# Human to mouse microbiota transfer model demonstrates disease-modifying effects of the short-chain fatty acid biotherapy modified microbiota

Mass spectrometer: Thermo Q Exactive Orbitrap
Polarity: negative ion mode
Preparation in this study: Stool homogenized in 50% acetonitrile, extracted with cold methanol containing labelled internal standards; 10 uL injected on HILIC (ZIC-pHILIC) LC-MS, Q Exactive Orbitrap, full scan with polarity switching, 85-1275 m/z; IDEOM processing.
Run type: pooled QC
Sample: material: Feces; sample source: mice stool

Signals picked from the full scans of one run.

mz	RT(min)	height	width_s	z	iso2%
277.1214	7.56	1.8e6	10	-	-
188.0351	7.57	2.9e6	10	-	-
265.1192	7.57	2.8e6	6	-	-
261.1134	7.57	2.7e6	9	-	-
290.1036	7.57	2.6e6	10	-	-
235.0277	7.57	2.6e6	10	-	-
256.0824	7.57	2.5e6	11	-	-
337.0387	7.57	2.5e6	5	-	-
192.0666	7.57	2.4e6	8	-	-
244.0823	7.57	2.4e6	11	-	-
223.1086	7.57	2.3e6	8	-	-
353.1714	7.57	2.1e6	8	-	-
389.1634	7.57	2.1e6	9	-	-
301.0561	7.57	2.1e6	7	-	-
365.1353	7.57	2.1e6	9	-	-
283.0820	7.57	2.0e6	10	-	-
167.0349	7.57	1.9e6	10	-	-
306.0980	7.57	1.8e6	9	-	-
351.0387	7.57	1.8e6	13	-	-
299.1501	7.57	1.7e6	10	-	-
262.0723	7.57	1.7e6	9	-	-
349.2014	7.57	1.7e6	9	-	-
164.0480	7.57	1.5e6	4	-	-
271.1292	7.57	1.4e6	8	-	-
320.1136	7.57	1.4e6	5	-	-
371.0971	7.57	1.3e6	10	-	-
462.2982	7.57	1.0e6	5	-	-
359.1132	7.59	2.9e6	10	-	-
318.0661	7.59	2.8e6	6	-	-
421.2589	7.59	2.7e6	7	-	-
337.0924	7.59	2.5e6	9	-	-
175.0611	7.59	2.4e6	11	-	-
380.1347	7.59	2.4e6	7	-	-
338.1241	7.59	2.4e6	10	-	-
394.1137	7.59	2.4e6	6	-	-
476.2767	7.59	2.2e6	5	-	-
376.1038	7.59	2.2e6	8	-	-
134.0471	7.59	2.1e6	7	-	-
200.0928	7.59	2.0e6	9	-	-
145.0505	7.59	1.9e6	15	-	-
266.1031	7.59	1.9e6	9	-	-
201.1139	7.59	1.8e6	11	-	-
354.1180	7.59	1.8e6	14	-	-
342.1166	7.59	1.7e6	5	-	-
340.1036	7.59	1.6e6	10	-	-
217.1081	7.59	1.6e6	10	-	-
379.2122	7.59	1.6e6	7	-	-
119.0171	7.59	1.6e6	7	-	-
351.1806	7.59	1.5e6	7	-	-
364.1031	7.59	1.5e6	12	-	-
299.1263	7.59	1.5e6	9	-	-
215.0927	7.59	1.5e6	10	-	-
512.2681	7.59	1.4e6	7	-	-
259.1301	7.59	1.4e6	10	-	-
283.0465	7.59	1.3e6	10	-	-
265.0717	7.59	1.3e6	13	-	-
151.0581	7.60	2.9e6	5	-	-
180.0664	7.60	2.9e6	6	-	-
336.1081	7.60	2.8e6	5	-	-
499.3051	7.60	2.8e6	6	-	-
350.1236	7.60	2.8e6	5	-	-
233.1037	7.60	2.7e6	5	-	-
273.0982	7.60	2.7e6	6	-	-
342.2646	7.60	2.7e6	5	-	-
365.2327	7.60	2.7e6	5	-	-
281.0665	7.60	2.7e6	8	-	-
168.0665	7.60	2.6e6	15	-	-
141.0192	7.60	2.6e6	8	-	-
235.0612	7.60	2.5e6	7	-	-
503.3357	7.60	2.5e6	14	-	-
222.0769	7.60	2.5e6	9	-	-
237.0767	7.60	2.5e6	9	-	-
304.1314	7.60	2.4e6	9	-	-
379.1029	7.60	2.4e6	6	-	-
304.6153	7.60	2.3e6	8	-	-
182.0822	7.60	2.3e6	8	-	-
349.1404	7.60	2.3e6	12	-	-
396.1289	7.60	2.2e6	8	-	-
352.1037	7.60	2.2e6	6	-	-
212.0926	7.60	2.1e6	8	-	-
235.0817	7.60	2.1e6	11	-	-
385.1136	7.60	2.1e6	6	-	-
351.1080	7.60	2.0e6	5	-	-
389.1910	7.60	1.9e6	9	-	-
250.1079	7.60	1.9e6	10	-	-
101.0242	7.60	1.9e6	10	-	-
343.0823	7.60	1.8e6	5	-	-
183.0662	7.60	1.8e6	11	-	-
316.1873	7.60	1.8e6	5	-	-
266.1267	7.60	1.8e6	6	-	-
116.0716	7.60	1.7e6	10	-	-
366.1185	7.60	1.7e6	10	-	-
280.1184	7.60	1.7e6	12	-	-
123.0450	7.60	1.7e6	11	-	-
171.0660	7.60	1.7e6	8	-	-
315.0715	7.60	1.7e6	8	-	-
322.0931	7.60	1.6e6	10	-	-
157.0506	7.60	1.6e6	10	-	-
360.1086	7.60	1.6e6	5	-	-
377.1967	7.60	1.6e6	6	-	-
450.2245	7.60	1.5e6	6	-	-
345.1353	7.60	1.5e6	6	-	-
348.1087	7.60	1.5e6	8	-	-
259.1183	7.60	1.5e6	8	-	-
245.1031	7.60	1.5e6	8	-	-
195.0316	7.60	1.4e6	10	-	-
425.2172	7.60	1.4e6	6	-	-
137.0243	7.60	1.3e6	11	-	-
284.0774	7.60	1.3e6	10	-	-
365.0869	7.60	1.3e6	12	-	-
397.1129	7.60	1.1e6	12	-	-
475.1284	7.62	3.0e6	6	-	-
91.0552	7.62	2.9e6	8	-	-
235.1082	7.62	2.9e6	7	-	-
209.0455	7.62	2.9e6	8	-	-
115.0399	7.62	2.8e6	7	-	-
427.2327	7.62	2.8e6	7	-	-
266.0669	7.62	2.8e6	7	-	-
379.2485	7.62	2.7e6	7	-	-
143.0349	7.62	2.7e6	6	-	-
265.1442	7.62	2.7e6	6	-	-
170.0822	7.62	2.7e6	11	-	-
153.0556	7.62	2.7e6	7	-	-
565.2826	7.62	2.6e6	5	-	-
423.1754	7.62	2.6e6	8	-	-
581.2784	7.62	2.6e6	7	-	-
305.0878	7.62	2.6e6	33	-	-
393.1931	7.62	2.5e6	9	-	-
367.1024	7.62	2.5e6	10	-	-
313.0923	7.62	2.4e6	8	-	-
339.1557	7.62	2.3e6	8	-	-
215.1398	7.62	2.3e6	9	-	-
140.0716	7.62	2.3e6	5	-	-
279.1350	7.62	2.3e6	8	-	-
278.0668	7.62	2.3e6	9	-	-
377.0871	7.62	2.3e6	9	-	-
327.2174	7.62	2.2e6	5	-	-
159.0298	7.62	2.2e6	8	-	-
302.1720	7.62	2.2e6	6	-	-
224.6086	7.62	2.1e6	7	-	-
393.1666	7.62	2.1e6	7	-	-
263.0703	7.62	2.1e6	7	-	-
195.0858	7.62	2.0e6	8	-	-
209.0819	7.62	2.0e6	8	-	-
280.0594	7.62	2.0e6	5	-	-
226.1083	7.62	1.9e6	5	-	-
299.0754	7.62	1.9e6	15	-	-
189.0766	7.62	1.9e6	10	-	-
267.0870	7.62	1.8e6	9	-	-
351.2171	7.62	1.8e6	10	-	-
276.0873	7.62	1.8e6	7	-	-
345.0976	7.62	1.8e6	6	-	-
340.1392	7.62	1.8e6	9	-	-
203.0832	7.62	1.7e6	8	-	-
165.0666	7.62	1.7e6	7	-	-
229.1446	7.62	1.7e6	9	-	-
155.0349	7.62	1.7e6	9	-	-
236.0917	7.62	1.7e6	9	-	-
126.0559	7.62	1.7e6	7	-	-
207.0666	7.62	1.7e6	10	-	-
219.0873	7.62	1.6e6	5	-	-
154.0509	7.62	1.6e6	5	-	-
411.2380	7.62	1.6e6	6	-	-
293.0671	7.62	1.6e6	11	-	-
258.0981	7.62	1.6e6	7	-	-
150.0311	7.62	1.6e6	7	-	-
227.0929	7.62	1.5e6	9	-	-
305.0680	7.62	1.5e6	10	-	-
197.0927	7.62	1.5e6	11	-	-
207.0864	7.62	1.5e6	14	-	-
214.1084	7.62	1.4e6	10	-	-
189.0317	7.62	1.3e6	7	-	-
170.0457	7.62	1.2e6	9	-	-
314.1241	7.62	1.2e6	6	-	-
210.0873	7.62	1.2e6	8	-	-
361.1614	7.62	1.2e6	8	-	-
285.0587	7.63	3.0e6	9	-	-
178.0407	7.63	2.9e6	8	-	-
212.0561	7.63	2.9e6	38	-	-
255.0177	7.63	2.9e6	13	-	-
311.0771	7.63	2.8e6	10	-	-
208.0614	7.63	2.7e6	8	-	-
427.1292	7.63	2.6e6	5	-	-
292.0828	7.63	2.6e6	7	-	-
255.0872	7.63	2.5e6	8	-	-
246.0776	7.63	2.3e6	10	-	-
194.0475	7.63	2.3e6	9	-	-
245.1393	7.63	2.0e6	13	-	-
228.0508	7.63	2.0e6	9	-	-
289.1656	7.63	1.9e6	17	-	-
200.0563	7.63	1.8e6	10	-	-
317.0866	7.63	1.6e6	9	-	-
211.0720	7.63	1.6e6	30	-	-
245.1143	7.63	1.6e6	5	-	-
230.1030	7.63	1.5e6	10	-	-
128.0175	7.63	1.5e6	8	-	-
309.0976	7.63	1.4e6	9	-	-
197.0820	7.63	1.4e6	10	-	-
309.0616	7.63	1.4e6	5	-	-
367.2485	7.63	1.4e6	10	-	-
247.0823	7.65	2.6e6	8	-	-
247.1186	7.65	2.4e6	12	-	-
213.0405	7.65	2.4e6	12	-	-
489.2376	7.65	2.2e6	13	-	-
182.0458	7.65	2.2e6	12	-	-
216.0777	7.65	1.9e6	9	-	-
244.6150	7.65	1.8e6	9	-	-
277.0713	7.65	1.8e6	15	-	-
413.1114	7.66	2.6e6	14	-	-
186.0229	7.66	2.4e6	9	-	-
609.1449	7.66	2.0e6	34	-	-
249.0071	7.66	1.3e6	5	-	-
183.0774	7.66	1.2e6	6	-	-
545.1287	7.66	9.2e5	5	-	-
596.2387	7.68	1.8e6	4	-	-
275.0777	7.68	1.5e6	27	-	-
357.0808	7.68	1.3e6	5	-	-
178.0257	7.68	9.7e5	8	-	-
219.1236	7.68	8.5e5	15	-	-
229.1080	7.69	9.9e5	16	-	-
230.0661	7.69	9.8e5	12	-	-
309.1452	7.69	7.9e5	20	-	-
285.0973	7.69	6.5e5	30	-	-
233.0665	7.71	2.6e6	16	-	-
144.0664	7.71	2.0e6	15	-	-
289.0631	7.71	1.3e6	16	-	-
322.1154	7.71	1.2e6	5	-	-
150.0559	7.71	1.0e6	7	-	-
188.0564	7.71	9.0e5	19	-	-
383.1452	7.71	8.3e5	5	-	-
220.0725	7.72	2.8e6	14	-	-
414.1401	7.72	5.7e5	13	-	-
364.1620	7.72	5.4e5	31	-	-
171.0297	7.74	2.7e6	14	-	-
168.0301	7.74	1.4e6	9	-	-
114.9361	7.74	1.1e6	39	-	-
549.2372	7.74	1.1e6	9	-	-
254.1338	7.74	8.3e5	6	-	-
412.1244	7.74	5.2e5	28	-	-
152.0715	7.74	5.0e5	6	-	-
257.1024	7.74	4.8e5	5	-	-
263.0771	7.74	4.0e5	13	-	-
315.1081	7.75	1.1e6	11	-	-
210.9916	7.75	6.9e5	5	-	-
298.1294	7.75	6.0e5	23	-	-
509.2177	7.75	5.8e5	4	-	-
134.0368	7.75	5.6e5	5	-	-
380.1348	7.75	5.0e5	23	-	-
350.0882	7.77	1.8e6	22	-	-
166.0143	7.77	7.7e5	11	-	-
314.1366	7.77	6.1e5	16	-	-
288.0594	7.78	2.0e6	26	-	-
290.0669	7.78	7.7e5	15	-	-
265.1074	7.78	6.6e5	12	-	-
255.0985	7.78	4.8e5	19	-	-
180.0333	7.80	2.7e6	15	-	-
491.1248	7.80	1.6e6	14	-	-
249.0877	7.80	1.4e6	15	-	-
579.1348	7.80	8.6e5	23	-	-
218.0667	7.80	6.7e5	12	-	-
283.2642	7.80	6.3e5	92	-	-
299.1251	7.80	5.5e5	6	-	-
389.1243	7.80	5.2e5	5	-	-
226.0177	7.80	4.9e5	15	-	-
313.1406	7.80	4.8e5	21	-	-
194.0820	7.80	4.7e5	42	-	-
234.0881	7.81	5.7e5	30	-	-
257.0785	7.81	5.0e5	10	-	-
251.0769	7.81	4.7e5	12	-	-
256.0939	7.83	1.1e6	11	-	-
181.0687	7.83	1.0e6	20	-	-
189.0555	7.83	6.5e5	13	-	-
377.2175	7.83	4.8e5	33	-	-
203.0830	7.83	4.6e5	9	-	-
184.0435	7.83	4.3e5	11	-	-
344.1342	7.83	3.7e5	12	-	-
245.0578	7.84	7.0e5	9	-	-
459.1290	7.84	6.9e5	15	-	-
277.1197	7.84	6.7e5	21	-	-
261.0978	7.84	6.5e5	59	-	-
363.1453	7.84	6.4e5	16	-	-
173.9974	7.84	6.3e5	17	-	-
286.1291	7.84	6.1e5	45	-	-
282.2518	7.84	5.5e5	81	-	-
207.0770	7.84	4.8e5	26	-	-
321.0279	7.84	4.4e5	10	-	-
165.0200	7.84	3.2e5	5	-	-
251.1027	7.86	1.9e6	26	-	-
123.9019	7.86	1.6e6	149	-	-
349.0022	7.86	1.3e6	22	-	-
165.0825	7.86	8.2e5	12	-	-
280.2361	7.86	7.6e5	84	-	-
116.9343	7.86	4.8e5	47	-	-
374.1345	7.86	3.8e5	4	-	-
204.0776	7.86	3.1e5	10	-	-
111.0450	7.87	5.9e5	31	-	-
417.0816	7.87	5.5e5	11	-	-
215.1033	7.87	4.2e5	7	-	-
232.0724	7.87	4.1e5	13	-	-
99.0449	7.87	4.0e5	7	-	-
398.1442	7.87	3.9e5	6	-	-
129.0556	7.89	1.9e6	17	-	-
349.1521	7.89	1.3e6	19	-	-
187.0378	7.89	7.3e5	8	-	-
196.0718	7.89	5.6e5	9	-	-
218.0126	7.89	5.5e5	16	-	-
137.0241	7.89	3.8e5	12	-	-
267.1462	7.90	8.3e5	24	-	-
203.0351	7.90	7.8e5	11	-	-
153.0305	7.90	4.1e5	6	-	-
277.2169	7.90	3.7e5	13	-	-
261.1344	7.90	3.7e5	16	-	-
165.0409	7.92	1.6e6	10	-	-
165.0787	7.92	1.4e6	10	-	-
165.0441	7.92	1.3e6	10	-	-
397.1717	7.92	6.0e5	14	-	-
256.2361	7.92	5.9e5	80	-	-
436.1240	7.92	4.0e5	7	-	-
389.1245	7.92	3.8e5	5	-	-
318.1095	7.93	1.2e6	19	-	-
165.0302	7.93	9.0e5	9	-	-
151.0069	7.93	5.6e5	8	-	-
273.0770	7.93	4.5e5	24	-	-
233.0451	7.93	4.1e5	9	-	-
258.0619	7.93	3.6e5	5	-	-
253.1079	7.95	1.2e6	12	-	-
231.0872	7.95	9.1e5	43	-	-
358.1978	7.95	7.4e5	24	-	-
349.0223	7.95	4.2e5	17	-	-
178.5954	7.95	4.1e5	10	-	-
345.1776	7.95	3.9e5	5	-	-
334.0930	7.95	3.7e5	12	-	-
312.1569	7.95	3.6e5	5	-	-
188.0927	7.97	2.0e6	42	-	-
554.1397	7.97	1.2e6	18	-	-
262.0856	7.97	8.9e5	16	-	-
281.1257	7.97	8.0e5	27	-	-
318.1668	7.97	7.8e5	42	-	-
195.0772	7.97	4.4e5	32	-	-
361.1295	7.98	6.2e5	22	-	-
439.1716	7.98	5.8e5	62	-	-
326.0882	7.98	5.2e5	34	-	-
179.0825	7.98	5.0e5	29	-	-
201.0225	7.98	4.6e5	11	-	-
240.0602	8.00	1.2e6	17	-	-
284.1130	8.00	5.1e5	6	-	-
280.0946	8.00	5.0e5	10	-	-
285.1294	8.00	4.7e5	11	-	-
215.1033	8.00	4.1e5	15	-	-
324.0792	8.00	4.1e5	7	-	-
215.0662	8.00	3.2e5	11	-	-
637.3080	8.00	3.1e5	9	-	-
329.1826	8.01	6.1e5	38	-	-
351.1813	8.01	4.4e5	19	-	-
274.1413	8.01	3.6e5	10	-	-
140.0715	8.01	3.3e5	10	-	-
272.0763	8.03	1.6e6	24	-	-
238.0352	8.03	1.4e6	12	-	-
298.5709	8.03	1.2e6	55	-	-
163.0400	8.03	6.6e5	12	-	-
247.0278	8.03	4.6e5	42	-	-
229.0353	8.03	4.3e5	18	-	-
615.3891	8.03	4.1e5	19	-	-
172.0402	8.03	3.8e5	12	-	-
190.0327	8.04	1.5e6	15	-	-
311.1039	8.04	7.1e5	23	-	-
414.0869	8.04	5.4e5	11	-	-
169.0175	8.04	4.5e5	11	-	-
375.1774	8.04	3.8e5	12	-	-
283.0946	8.04	3.6e5	12	-	-
144.0452	8.06	2.4e6	14	-	-
258.1452	8.06	2.1e6	55	-	-
221.0124	8.06	7.9e5	13	-	-
364.1033	8.06	5.2e5	30	-	-
225.0070	8.06	4.3e5	11	-	-
228.0511	8.06	4.0e5	38	-	-
304.6141	8.07	2.4e6	20	2	-
217.0910	8.07	8.8e5	35	-	-
266.0894	8.07	6.9e5	16	-	-
193.0981	8.07	6.7e5	17	-	-
368.1341	8.07	5.8e5	54	-	-
373.1122	8.07	5.2e5	25	-	-
248.0927	8.07	4.3e5	17	-	-
293.0665	8.07	4.2e5	34	-	-
370.1133	8.07	4.1e5	12	-	-
169.0980	8.07	3.7e5	15	-	-
116.0503	8.07	3.6e5	9	-	-
129.0192	8.07	3.0e5	11	-	-
212.0327	8.09	1.8e6	15	-	-
293.1756	8.09	9.7e5	91	-	-
595.1287	8.09	6.0e5	24	-	-
254.1143	8.09	5.8e5	35	-	-
131.0370	8.09	5.2e5	15	-	-
177.0403	8.09	4.6e5	21	-	-
174.0972	8.09	4.5e5	18	-	-
353.1353	8.09	4.5e5	11	-	-
154.9807	8.09	4.0e5	36	-	-
215.0924	8.09	4.0e5	49	-	-
327.0710	8.09	3.7e5	8	-	-
610.2340	8.09	3.5e5	14	-	-
